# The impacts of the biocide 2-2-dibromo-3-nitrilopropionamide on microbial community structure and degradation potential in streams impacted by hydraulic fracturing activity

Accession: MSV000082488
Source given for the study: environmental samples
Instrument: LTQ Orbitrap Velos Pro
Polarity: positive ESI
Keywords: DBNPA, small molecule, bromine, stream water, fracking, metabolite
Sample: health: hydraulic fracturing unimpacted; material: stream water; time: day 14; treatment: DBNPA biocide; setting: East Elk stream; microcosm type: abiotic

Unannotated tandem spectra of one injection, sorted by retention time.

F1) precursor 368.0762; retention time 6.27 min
mz = { 120.0236, 324.8826, 340.8775, 342.8933, 350.0660, 350.8774, 350.9752, 351.0693, 351.9594, 358.8881 };
intensity = { 30, 14, 10, 13, 100, 3, 3, 43, 17, 10 };

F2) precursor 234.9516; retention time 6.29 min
mz = { 120.0236, 216.9411, 234.9517 };
intensity = { 32, 92, 100 };

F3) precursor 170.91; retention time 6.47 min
mz = { 91.9616, 120.0236, 130.0073, 140.9676, 143.0849, 152.9035, 152.9794, 154.0607, 154.1225, 156.9615 };
intensity = { 3, 100, 4, 8, 4, 50, 27, 5, 7, 4 };

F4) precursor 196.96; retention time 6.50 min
mz = { 98.9842, 120.0237, 136.0506, 137.0346, 154.0612, 168.9194, 170.9143, 178.9095, 180.0405, 180.9096 };
intensity = { 16, 17, 4, 8, 7, 3, 4, 4, 100, 3 };

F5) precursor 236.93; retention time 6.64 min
mz = { 120.0236, 194.9015, 212.9122, 218.9178, 218.9301, 219.9093, 225.8803, 230.8782, 234.8859, 236.9283 };
intensity = { 6, 5, 3, 90, 22, 12, 3, 2, 5, 100 };

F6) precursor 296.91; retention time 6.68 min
mz = { 197.9743, 215.9849, 220.9191, 224.9273, 251.9382, 268.9536, 278.8959, 278.9393, 279.0284, 296.9074 };
intensity = { 11, 3, 3, 3, 25, 4, 100, 6, 3, 59 };

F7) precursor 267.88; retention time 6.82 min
mz = { 120.0236, 207.0038, 223.9431, 225.9439, 226.9227, 241.9539, 244.9336, 250.9678, 251.9672, 264.8696 };
intensity = { 75, 29, 18, 17, 21, 12, 19, 100, 29, 10 };

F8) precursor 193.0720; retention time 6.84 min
mz = { 120.0237, 133.0397, 150.0300, 150.0663, 165.0772, 166.0612, 174.1489, 175.1524, 176.0455 };
intensity = { 5, 2, 3, 29, 12, 39, 8, 2, 100 };

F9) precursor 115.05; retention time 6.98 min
mz = { 57.9145, 60.0443, 66.9346, 67.0707, 73.9747, 85.0395, 97.0395, 106.0240 };
intensity = { 36, 32, 33, 30, 33, 43, 71, 100 };

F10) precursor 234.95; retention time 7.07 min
mz = { 120.0236, 179.1066, 191.0816, 193.9069, 204.9669, 216.9286, 216.9414, 217.0608, 217.1952, 234.9518 };
intensity = { 50, 59, 12, 17, 20, 40, 91, 18, 24, 100 };

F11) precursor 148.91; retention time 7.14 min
mz = { 96.8601, 115.0504, 119.9508, 120.0236, 120.9107, 121.0075, 121.1011, 130.9667, 131.0491, 138.0347 };
intensity = { 5, 6, 6, 100, 10, 22, 9, 22, 8, 7 };

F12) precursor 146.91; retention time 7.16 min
mz = { 105.9542, 118.9128, 118.9426, 120.0237, 128.9641, 129.0039, 129.0130, 129.0292, 130.0494, 138.0341 };
intensity = { 6, 9, 18, 100, 6, 7, 7, 5, 5, 10 };

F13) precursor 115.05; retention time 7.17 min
mz = { 53.0242, 59.0366, 69.1015, 85.0400, 97.0395 };
intensity = { 58, 74, 68, 100, 98 };

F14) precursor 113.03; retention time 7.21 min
mz = { 54.8911, 56.9537, 57.0210, 74.8987, 79.1125, 80.1039, 95.0494 };
intensity = { 42, 46, 100, 50, 52, 44, 83 };

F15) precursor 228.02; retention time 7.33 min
mz = { 100.1120, 120.0236, 138.9590, 145.9662, 155.9853, 169.9301, 183.9808, 209.1648, 209.9249, 210.1682 };
intensity = { 6, 30, 5, 4, 5, 6, 4, 89, 11, 100 };

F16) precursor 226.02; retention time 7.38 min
mz = { 105.0334, 120.0236, 147.0441, 153.8770, 154.9669, 170.9143, 198.9549, 206.9747, 207.9092, 208.1334 };
intensity = { 20, 100, 23, 23, 48, 30, 32, 36, 29, 20 };

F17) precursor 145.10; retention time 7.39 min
mz = { 100.1121, 100.9684, 104.0086, 105.9348, 111.0439, 119.9511, 120.0237, 127.0084, 128.0707, 135.9557 };
intensity = { 9, 7, 8, 16, 8, 7, 54, 28, 100, 7 };

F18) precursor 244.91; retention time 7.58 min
mz = { 85.0760, 120.0237, 163.9945, 165.9924, 172.9883, 190.9989, 196.9297, 200.9832, 224.9852, 226.9229 };
intensity = { 14, 12, 97, 100, 14, 10, 16, 13, 14, 23 };

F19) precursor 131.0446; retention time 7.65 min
mz = { 68.0131, 84.0444, 85.0478, 88.0392, 98.0479, 112.9559, 119.9505, 120.0236, 121.0046, 122.0047 };
intensity = { 3, 7, 6, 2, 3, 100, 3, 32, 74, 8 };

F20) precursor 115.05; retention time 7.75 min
mz = { 51.9338, 52.0690, 65.0718, 85.0396, 93.9771, 97.0395, 99.1210, 105.9347, 106.0241, 112.0402 };
intensity = { 49, 43, 46, 57, 44, 100, 48, 64, 66, 47 };

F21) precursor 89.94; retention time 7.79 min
mz = { 62.9452, 68.9935, 77.9987, 78.9990, 80.9203, 82.9965, 83.9968, 87.0040 };
intensity = { 5, 27, 100, 13, 6, 92, 6, 55 };

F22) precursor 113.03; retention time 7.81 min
mz = { 50.9277, 57.0210, 79.9153, 89.9708, 95.0490 };
intensity = { 69, 79, 61, 64, 100 };

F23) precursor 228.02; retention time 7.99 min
mz = { 100.1120, 117.1387, 120.0236, 155.9857, 169.9300, 183.9808, 209.1649, 209.8733, 209.9248, 210.1682 };
intensity = { 10, 4, 13, 3, 8, 2, 100, 7, 10, 89 };

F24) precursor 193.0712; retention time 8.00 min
mz = { 133.0397, 150.0300, 150.0662, 165.0772, 166.0611, 176.0455, 177.0442 };
intensity = { 3, 2, 33, 13, 29, 100, 2 };

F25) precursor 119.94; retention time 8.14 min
mz = { 51.0291, 67.9453, 81.8881, 88.0551, 98.9977, 104.8608, 104.9415, 105.9346, 108.0030, 108.8461 };
intensity = { 18, 18, 19, 21, 98, 19, 19, 30, 100, 19 };

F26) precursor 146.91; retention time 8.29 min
mz = { 68.9022, 78.9648, 105.9350, 111.9668, 118.9130, 118.9427, 120.0238, 128.9507, 129.0037, 139.0297 };
intensity = { 10, 9, 25, 10, 17, 73, 100, 14, 11, 10 };

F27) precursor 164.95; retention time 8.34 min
mz = { 95.9443, 120.0237, 121.9424, 146.9077, 147.9110 };
intensity = { 3, 4, 100, 46, 9 };

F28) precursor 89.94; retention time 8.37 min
mz = { 51.0182, 68.9934, 69.0733, 77.9987, 78.9989, 82.9965, 83.9968, 87.0040 };
intensity = { 7, 12, 7, 100, 17, 81, 8, 51 };

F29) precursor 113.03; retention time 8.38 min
mz = { 57.0210, 58.0245, 63.9665, 65.9469, 72.9372, 95.0492, 105.9347, 110.0758 };
intensity = { 44, 38, 43, 39, 86, 70, 100, 36 };

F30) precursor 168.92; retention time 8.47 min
mz = { 120.0237, 123.9483, 124.0759, 125.9735, 138.9523, 140.9748, 141.0659, 150.9144, 152.0343, 160.9467 };
intensity = { 100, 30, 26, 26, 22, 23, 95, 78, 18, 21 };

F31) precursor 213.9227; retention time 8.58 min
mz = { 86.0965, 120.0237, 158.0272, 169.9301, 185.0899, 192.9064, 195.9123, 196.1334, 201.9130, 213.9229 };
intensity = { 5, 24, 25, 11, 8, 5, 100, 96, 10, 46 };

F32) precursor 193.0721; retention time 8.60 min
mz = { 120.0237, 150.0663, 162.9502, 165.0772, 166.0611, 176.0455, 177.0443, 178.9115 };
intensity = { 2, 16, 3, 6, 81, 100, 4, 4 };

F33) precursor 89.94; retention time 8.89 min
mz = { 55.0567, 58.9469, 63.0258, 68.9934, 77.9987, 78.9986, 82.9965, 87.0040, 88.0042 };
intensity = { 7, 6, 6, 24, 100, 18, 58, 38, 11 };

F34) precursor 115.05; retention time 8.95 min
mz = { 54.0693, 61.0875, 67.0587, 69.0695, 94.9559, 96.9609, 97.0400, 105.9347, 108.9835, 112.9113 };
intensity = { 44, 57, 55, 70, 64, 58, 76, 100, 55, 57 };

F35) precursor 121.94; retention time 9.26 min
mz = { 59.9359, 80.9717, 95.0604, 103.9562, 104.0088, 105.9347, 110.8463, 111.0786, 119.9511, 120.0237 };
intensity = { 6, 6, 20, 7, 39, 17, 7, 6, 11, 100 };

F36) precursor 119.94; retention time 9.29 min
mz = { 50.0370, 57.0669, 60.0297, 63.9740, 84.0709, 84.9640, 91.0540, 93.9047, 105.9347, 107.1100 };
intensity = { 35, 40, 34, 37, 42, 36, 48, 40, 100, 36 };

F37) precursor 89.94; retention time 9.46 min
mz = { 53.9764, 66.9191, 68.9933, 73.0926, 74.9059, 77.9986, 78.9988, 82.9964, 87.0040, 88.0041 };
intensity = { 6, 6, 12, 6, 6, 100, 15, 83, 39, 16 };

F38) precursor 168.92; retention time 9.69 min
mz = { 119.9509, 120.0236, 123.9454, 125.9736, 127.0389, 136.0633, 140.9526, 141.0661, 150.9144, 151.8956 };
intensity = { 17, 100, 16, 30, 17, 17, 20, 18, 60, 16 };

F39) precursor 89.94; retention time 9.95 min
mz = { 59.0382, 65.9397, 68.9933, 77.9988, 78.9990, 82.9966, 83.9969, 87.0041, 88.0044 };
intensity = { 6, 5, 10, 100, 15, 78, 7, 44, 14 };

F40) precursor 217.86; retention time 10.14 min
mz = { 107.9444, 109.9423, 120.0237, 135.9393, 136.9472, 137.9374, 138.9451, 155.0704, 173.0810, 199.0966 };
intensity = { 19, 19, 15, 17, 75, 20, 81, 100, 23, 41 };

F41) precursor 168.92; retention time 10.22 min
mz = { 105.9348, 112.0757, 119.9510, 120.0236, 123.0803, 125.9737, 127.0389, 136.0631, 141.0657, 150.9146 };
intensity = { 13, 12, 17, 100, 15, 55, 29, 32, 19, 53 };

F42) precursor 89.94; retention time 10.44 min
mz = { 50.8951, 58.9169, 65.9872, 68.0596, 77.9987, 78.9990, 82.9298, 82.9965, 83.9964, 87.0040 };
intensity = { 7, 5, 7, 6, 100, 16, 6, 64, 6, 56 };

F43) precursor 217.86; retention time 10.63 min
mz = { 107.9442, 109.9422, 120.0236, 135.9392, 136.9471, 137.9371, 138.9450, 155.0702, 156.0733, 199.0964 };
intensity = { 25, 27, 6, 21, 93, 23, 100, 12, 3, 5 };

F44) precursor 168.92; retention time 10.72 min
mz = { 105.9347, 120.0235, 125.9736, 127.0388, 136.0632, 140.9527, 146.8896, 150.9144, 151.0749, 151.8957 };
intensity = { 16, 40, 100, 12, 23, 11, 8, 31, 9, 10 };

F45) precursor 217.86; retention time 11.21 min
mz = { 107.9444, 109.9423, 135.9393, 136.9472, 137.9373, 138.9451 };
intensity = { 26, 26, 22, 95, 24, 100 };

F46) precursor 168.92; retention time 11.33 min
mz = { 105.9348, 109.0651, 120.0237, 123.0810, 125.9737, 127.0387, 136.0630, 139.9531, 150.9148, 151.0753 };
intensity = { 15, 8, 38, 7, 100, 7, 9, 11, 25, 9 };

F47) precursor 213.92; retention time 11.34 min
mz = { 86.0964, 120.0236, 128.0707, 141.0005, 141.1149, 158.0271, 169.9298, 195.9121, 196.1332, 213.9227 };
intensity = { 7, 11, 3, 3, 3, 16, 7, 72, 100, 33 };

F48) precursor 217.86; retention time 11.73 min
mz = { 107.9442, 109.9422, 120.0235, 135.9392, 136.9470, 137.9371, 138.9449, 155.0702 };
intensity = { 29, 28, 2, 22, 94, 26, 100, 2 };

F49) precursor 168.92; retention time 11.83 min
mz = { 105.9350, 120.0237, 125.9738, 127.0392, 136.0635, 139.9529, 150.9145, 151.0759, 151.8956, 158.9638 };
intensity = { 9, 39, 100, 14, 16, 8, 21, 5, 7, 5 };

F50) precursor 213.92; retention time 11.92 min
mz = { 86.0964, 120.0236, 128.0709, 141.1148, 158.0272, 168.1388, 169.9301, 195.9122, 196.1334, 213.9229 };
intensity = { 4, 10, 3, 4, 15, 3, 5, 72, 100, 38 };

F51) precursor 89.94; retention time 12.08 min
mz = { 67.0494, 68.9934, 72.9346, 77.9987, 78.9988, 80.1146, 82.9965, 83.9966, 87.0040, 88.0045 };
intensity = { 5, 15, 6, 100, 9, 5, 62, 7, 45, 7 };

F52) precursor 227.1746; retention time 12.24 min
mz = { 100.1122, 117.1388, 209.1651, 227.1758 };
intensity = { 11, 2, 100, 13 };

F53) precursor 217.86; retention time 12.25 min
mz = { 107.9444, 109.9423, 120.0237, 135.9394, 136.9472, 137.9374, 138.9452, 155.0704, 173.0810, 199.0966 };
intensity = { 28, 26, 7, 25, 90, 26, 100, 39, 8, 17 };

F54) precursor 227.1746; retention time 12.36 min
mz = { 100.1121, 105.9349, 119.9510, 120.0238, 164.1450, 169.9300, 170.1429, 209.8731, 209.9251, 210.1683 };
intensity = { 5, 6, 3, 18, 6, 10, 3, 11, 6, 100 };

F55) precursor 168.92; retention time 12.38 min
mz = { 105.9348, 120.0237, 125.9737, 127.0390, 136.0634, 139.9529, 141.0658, 150.9148, 151.0751, 151.8957 };
intensity = { 12, 29, 100, 11, 23, 9, 6, 10, 5, 6 };

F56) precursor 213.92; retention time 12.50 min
mz = { 105.9351, 120.0237, 141.0005, 141.1149, 158.0271, 169.9303, 195.9122, 196.1334, 197.0953, 213.9228 };
intensity = { 4, 11, 4, 4, 16, 5, 100, 61, 7, 49 };

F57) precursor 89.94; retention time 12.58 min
mz = { 68.9935, 76.0467, 77.9988, 78.9989, 82.9966, 83.9965, 87.0042 };
intensity = { 20, 6, 100, 18, 57, 7, 40 };

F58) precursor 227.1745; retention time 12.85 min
mz = { 101.1152, 105.9349, 120.0236, 169.9304, 209.8740, 210.1684 };
intensity = { 2, 2, 10, 2, 2, 100 };

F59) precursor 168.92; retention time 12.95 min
mz = { 105.9349, 120.0236, 125.9737, 126.9776, 127.0391, 136.0632, 139.9528, 150.9087, 150.9144, 164.9025 };
intensity = { 7, 22, 100, 4, 11, 7, 9, 4, 16, 4 };

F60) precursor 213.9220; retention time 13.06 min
mz = { 105.9352, 120.0237, 141.0007, 158.0272, 169.9301, 195.9123, 196.1334, 197.0951, 199.1810, 213.9229 };
intensity = { 3, 15, 6, 40, 6, 100, 58, 6, 4, 43 };

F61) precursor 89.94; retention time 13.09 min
mz = { 56.9166, 67.0713, 68.9935, 77.9988, 78.9990, 80.9363, 82.9965, 84.0313, 87.0041, 88.0042 };
intensity = { 6, 5, 14, 100, 12, 6, 72, 5, 42, 7 };

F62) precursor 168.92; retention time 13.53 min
mz = { 105.9350, 120.0237, 123.9456, 125.9737, 126.9769, 127.0387, 136.0632, 139.9530, 150.9146, 151.0753 };
intensity = { 7, 16, 4, 100, 3, 6, 5, 8, 11, 4 };

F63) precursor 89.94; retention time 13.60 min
mz = { 54.9420, 55.9177, 62.0278, 68.9934, 77.9988, 78.9991, 82.9966, 86.1176, 87.0040 };
intensity = { 5, 5, 5, 12, 100, 13, 84, 5, 46 };

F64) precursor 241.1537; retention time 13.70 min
mz = { 100.1122, 114.0915, 143.1181, 171.1495, 197.0671, 197.1652, 205.1339, 223.1444, 224.1285, 241.1550 };
intensity = { 4, 11, 10, 3, 3, 4, 10, 100, 29, 6 };

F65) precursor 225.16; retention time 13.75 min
mz = { 98.0965, 105.0336, 143.1182, 147.0443, 194.9381, 196.1335, 206.9286, 207.1495, 208.1335, 225.1600 };
intensity = { 69, 12, 12, 12, 27, 19, 8, 100, 35, 15 };

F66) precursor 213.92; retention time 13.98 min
mz = { 105.9348, 120.0237, 123.9450, 141.0007, 158.0272, 169.9302, 195.9122, 196.1334, 199.1807, 213.9229 };
intensity = { 3, 15, 3, 3, 24, 7, 100, 47, 3, 51 };

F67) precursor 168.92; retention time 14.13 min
mz = { 119.9508, 120.0237, 125.9738, 126.9772, 127.0393, 136.0634, 139.9531, 141.1390, 150.9146, 151.0752 };
intensity = { 4, 15, 100, 3, 5, 4, 7, 7, 9, 3 };

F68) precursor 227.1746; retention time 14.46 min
mz = { 100.1122, 101.1155, 105.9347, 120.0237, 210.1685 };
intensity = { 4, 3, 2, 7, 100 };

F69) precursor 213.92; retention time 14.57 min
mz = { 86.0965, 120.0237, 141.0005, 141.1147, 158.0272, 169.9300, 195.9122, 196.1334, 199.1806, 213.9229 };
intensity = { 5, 15, 5, 6, 27, 10, 100, 62, 5, 50 };

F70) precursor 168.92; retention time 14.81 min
mz = { 105.9350, 119.9510, 120.0238, 125.9738, 127.0392, 136.0634, 139.9532, 150.0006, 150.9147, 151.0754 };
intensity = { 5, 4, 22, 100, 8, 6, 7, 4, 11, 3 };

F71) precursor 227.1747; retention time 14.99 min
mz = { 105.9350, 119.9512, 120.0238, 152.8769, 164.1456, 169.9301, 209.8738, 209.9249, 210.1685, 219.7917 };
intensity = { 3, 6, 24, 3, 6, 3, 3, 5, 100, 3 };

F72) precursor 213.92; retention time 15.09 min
mz = { 105.9348, 120.0237, 128.0706, 141.1148, 158.0271, 169.9301, 195.9122, 196.1333, 199.1809, 213.9229 };
intensity = { 5, 14, 5, 5, 18, 7, 100, 77, 7, 54 };

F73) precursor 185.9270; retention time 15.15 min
mz = { 105.9349, 120.0238, 132.9582, 142.9428, 153.9113, 167.9173, 169.9065, 171.9219, 181.9176, 185.9280 };
intensity = { 7, 22, 6, 9, 18, 100, 43, 20, 24, 55 };

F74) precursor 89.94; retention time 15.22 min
mz = { 61.9118, 68.9935, 77.9988, 78.9990, 82.1009, 82.9966, 87.0041 };
intensity = { 5, 13, 100, 12, 6, 66, 48 };

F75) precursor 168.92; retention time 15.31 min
mz = { 86.0602, 105.9347, 120.0237, 125.9738, 126.9775, 127.0391, 136.0631, 139.9529, 150.9148, 151.8958 };
intensity = { 4, 4, 14, 100, 4, 6, 3, 9, 8, 3 };

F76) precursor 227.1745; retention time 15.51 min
mz = { 100.1122, 101.1155, 105.9348, 120.0238, 123.9455, 164.1460, 169.9304, 209.8731, 209.9250, 210.1685 };
intensity = { 4, 2, 3, 12, 2, 6, 3, 6, 3, 100 };

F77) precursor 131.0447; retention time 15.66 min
mz = { 89.9398, 105.9349, 112.9560, 120.0237, 123.9459 };
intensity = { 3, 3, 100, 10, 2 };

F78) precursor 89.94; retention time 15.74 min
mz = { 64.9167, 66.9566, 67.9788, 68.9934, 75.9262, 77.9987, 78.9989, 82.9965, 83.9969, 87.0041 };
intensity = { 6, 6, 6, 13, 6, 100, 7, 58, 10, 35 };

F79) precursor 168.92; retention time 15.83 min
mz = { 97.8600, 105.9350, 120.0236, 123.9454, 125.9738, 127.0389, 136.0634, 139.9529, 150.9142, 159.8584 };
intensity = { 3, 6, 16, 4, 100, 6, 3, 9, 9, 3 };

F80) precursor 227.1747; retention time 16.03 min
mz = { 100.1122, 105.9349, 119.9513, 120.0238, 164.1458, 169.9301, 209.8737, 209.9249, 210.1484, 210.1686 };
intensity = { 4, 3, 3, 10, 11, 5, 9, 3, 3, 100 };

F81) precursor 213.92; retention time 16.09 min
mz = { 86.0964, 114.0913, 120.0237, 141.0005, 141.1150, 158.0271, 169.9301, 195.9122, 196.1334, 213.9229 };
intensity = { 7, 6, 10, 7, 6, 30, 10, 100, 95, 53 };

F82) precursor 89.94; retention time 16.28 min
mz = { 65.9613, 68.9918, 68.9936, 75.1035, 77.9987, 78.9990, 82.9966, 87.0040, 88.0043, 88.0444 };
intensity = { 5, 5, 9, 5, 100, 15, 60, 41, 9, 5 };

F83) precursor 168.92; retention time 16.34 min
mz = { 86.0600, 119.9505, 120.0236, 125.9737, 126.9772, 127.0390, 136.0633, 139.9533, 140.0347, 150.9144 };
intensity = { 3, 3, 12, 100, 4, 7, 4, 6, 4, 8 };

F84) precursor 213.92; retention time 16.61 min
mz = { 86.0965, 120.0237, 155.1126, 158.0272, 169.9299, 195.9122, 196.1334, 199.1804, 204.0917, 213.9229 };
intensity = { 7, 10, 5, 23, 6, 100, 81, 5, 4, 48 };

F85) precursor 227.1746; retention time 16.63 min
mz = { 100.1122, 101.1154, 105.9347, 120.0238, 123.9452, 164.1457, 169.9303, 209.8734, 209.9249, 210.1684 };
intensity = { 5, 3, 2, 9, 2, 8, 4, 3, 4, 100 };

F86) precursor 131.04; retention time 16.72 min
mz = { 89.9399, 105.9346, 112.9559, 120.0237 };
intensity = { 3, 3, 100, 8 };

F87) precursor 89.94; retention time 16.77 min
mz = { 68.9934, 74.0409, 77.9988, 78.0390, 78.9989, 82.9965, 87.0041, 87.9362 };
intensity = { 13, 5, 100, 5, 9, 57, 54, 5 };

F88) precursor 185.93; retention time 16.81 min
mz = { 105.9350, 120.0237, 129.9713, 142.9425, 153.9114, 167.9173, 169.9064, 171.9221, 181.9177, 185.9279 };
intensity = { 6, 26, 7, 9, 20, 100, 35, 23, 21, 46 };

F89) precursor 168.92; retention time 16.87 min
mz = { 86.0600, 105.9350, 120.0237, 125.9737, 126.9774, 127.0389, 139.9530, 140.0344, 150.0547, 150.9145 };
intensity = { 3, 3, 20, 100, 3, 6, 6, 3, 3, 7 };

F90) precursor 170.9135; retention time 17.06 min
mz = { 120.0237, 124.9762, 129.9585, 140.9712, 143.9743, 147.9693, 152.9036, 152.9794, 155.9745, 170.9142 };
intensity = { 100, 6, 8, 6, 5, 5, 12, 11, 6, 87 };

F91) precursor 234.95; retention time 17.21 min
mz = { 120.0238, 179.1068, 190.9435, 191.1798, 193.9069, 193.9163, 211.9175, 216.9413, 217.1951, 234.9520 };
intensity = { 100, 42, 6, 5, 13, 4, 5, 67, 26, 73 };

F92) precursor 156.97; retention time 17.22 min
mz = { 94.9656, 110.0713, 111.0747, 112.9763, 120.0237, 122.9717, 138.0341, 138.9639, 139.1231, 140.1434 };
intensity = { 22, 68, 20, 6, 73, 4, 3, 100, 7, 5 };

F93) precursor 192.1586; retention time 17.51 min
mz = { 98.0966, 116.1072, 156.1386, 174.1491, 192.1597 };
intensity = { 2, 3, 16, 100, 38 };

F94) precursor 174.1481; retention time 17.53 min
mz = { 98.0964, 114.0914, 116.1070, 120.0236, 138.1278, 156.1383, 174.1489 };
intensity = { 32, 5, 29, 6, 9, 100, 48 };

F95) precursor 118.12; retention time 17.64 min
mz = { 100.1121, 101.1154 };
intensity = { 100, 21 };

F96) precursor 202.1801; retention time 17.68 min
mz = { 62.0937, 67.0560, 67.0704, 103.0948, 103.9465, 105.9008, 120.0236, 132.9780, 143.0171, 184.9474 };
intensity = { 3, 4, 4, 20, 4, 4, 100, 4, 4, 21 };

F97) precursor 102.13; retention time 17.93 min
mz = { 67.0010, 74.0964, 84.0806, 93.0573 };
intensity = { 10, 16, 11, 100 };

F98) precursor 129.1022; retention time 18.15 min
mz = { 70.0651, 75.0552, 86.0838, 87.0917, 88.0757, 97.0760, 106.9248, 111.0916, 112.0994, 129.1021 };
intensity = { 84, 18, 20, 34, 8, 100, 4, 15, 38, 7 };

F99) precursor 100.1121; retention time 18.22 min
mz = { 72.0681, 72.0806, 75.0023, 98.0807 };
intensity = { 100, 70, 18, 20 };

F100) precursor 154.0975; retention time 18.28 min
mz = { 84.0807, 111.0917, 126.1026, 127.0867, 137.0710 };
intensity = { 8, 12, 12, 4, 100 };

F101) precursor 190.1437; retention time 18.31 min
mz = { 120.0237, 128.1071, 132.1019, 172.0396, 172.1333, 173.1411, 190.1439 };
intensity = { 7, 100, 2, 2, 14, 2, 2 };

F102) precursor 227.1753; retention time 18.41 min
mz = { 100.1119, 101.1153, 120.0237, 123.9019, 126.0035, 164.1453, 164.8733, 180.1685, 210.1683, 221.1528 };
intensity = { 3, 2, 29, 3, 2, 3, 2, 3, 100, 3 };

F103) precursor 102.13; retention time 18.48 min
mz = { 51.0108, 58.9764, 77.8732, 81.0289, 82.9444, 93.0573 };
intensity = { 11, 10, 10, 10, 9, 100 };

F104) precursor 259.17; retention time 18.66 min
mz = { 114.0914, 128.0707, 179.9530, 214.1439, 215.8655, 224.1284, 241.1549, 242.1387 };
intensity = { 17, 8, 10, 5, 4, 4, 13, 100 };

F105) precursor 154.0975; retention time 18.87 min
mz = { 84.0807, 111.0917, 126.1026, 127.0867, 137.0710 };
intensity = { 13, 15, 13, 5, 100 };

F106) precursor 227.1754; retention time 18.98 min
mz = { 101.1159, 118.1421, 120.0236, 169.9297, 210.1683 };
intensity = { 3, 2, 14, 3, 100 };

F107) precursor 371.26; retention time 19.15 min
mz = { 227.1756, 244.2021, 336.2282, 337.2123, 353.2550, 354.2387, 355.0699 };
intensity = { 3, 11, 8, 30, 6, 100, 3 };

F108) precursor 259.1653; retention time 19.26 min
mz = { 114.0914, 128.0707, 179.9530, 214.1439, 215.8655, 224.1282, 241.1548, 242.1387 };
intensity = { 17, 8, 6, 4, 3, 5, 18, 100 };

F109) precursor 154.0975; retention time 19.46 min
mz = { 84.0807, 111.0917, 126.1026, 127.0867, 137.0710 };
intensity = { 12, 19, 12, 7, 100 };

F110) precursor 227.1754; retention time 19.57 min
mz = { 100.1122, 120.0237, 159.9563, 209.9267, 210.1683 };
intensity = { 4, 27, 2, 2, 100 };

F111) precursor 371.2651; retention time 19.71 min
mz = { 210.1489, 227.1755, 244.2020, 336.2283, 337.2121, 353.2550, 354.2386, 371.2652 };
intensity = { 4, 6, 18, 14, 49, 7, 100, 26 };

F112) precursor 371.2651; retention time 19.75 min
mz = { 227.1755, 244.2021, 336.2283, 337.2123, 338.2157, 353.2551, 354.2387, 355.2420 };
intensity = { 4, 12, 7, 29, 7, 5, 100, 16 };

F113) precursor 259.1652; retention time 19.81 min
mz = { 114.0914, 120.0236, 128.0707, 179.9530, 214.1438, 224.1282, 241.1548, 242.1387 };
intensity = { 17, 2, 8, 4, 4, 5, 14, 100 };

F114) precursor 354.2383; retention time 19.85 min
mz = { 209.1650, 210.1490, 226.1914, 227.1756, 228.1595, 336.2282, 337.2121, 354.2389 };
intensity = { 7, 22, 2, 7, 5, 46, 100, 2 };

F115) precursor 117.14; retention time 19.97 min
mz = { 64.8925, 73.0716, 83.0324, 85.0228, 93.1099, 96.9721, 99.0826, 100.1121, 100.8822 };
intensity = { 4, 4, 4, 4, 4, 5, 4, 100, 4 };

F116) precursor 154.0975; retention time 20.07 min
mz = { 84.0807, 111.0917, 120.0237, 126.1027, 127.0866, 137.0424, 137.0710 };
intensity = { 16, 20, 10, 11, 7, 2, 100 };

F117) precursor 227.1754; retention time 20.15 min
mz = { 52.9134, 80.0197, 91.9223, 100.1118, 101.1158, 107.9549, 120.0236, 170.8488, 204.1255, 210.1682 };
intensity = { 3, 3, 3, 5, 3, 3, 30, 3, 2, 100 };

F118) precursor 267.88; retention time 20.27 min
mz = { 120.0237, 135.9180, 136.0620, 188.9422, 189.9565, 240.1705, 242.1885, 250.8811, 250.9673, 251.9674 };
intensity = { 100, 8, 39, 26, 15, 20, 7, 24, 40, 11 };
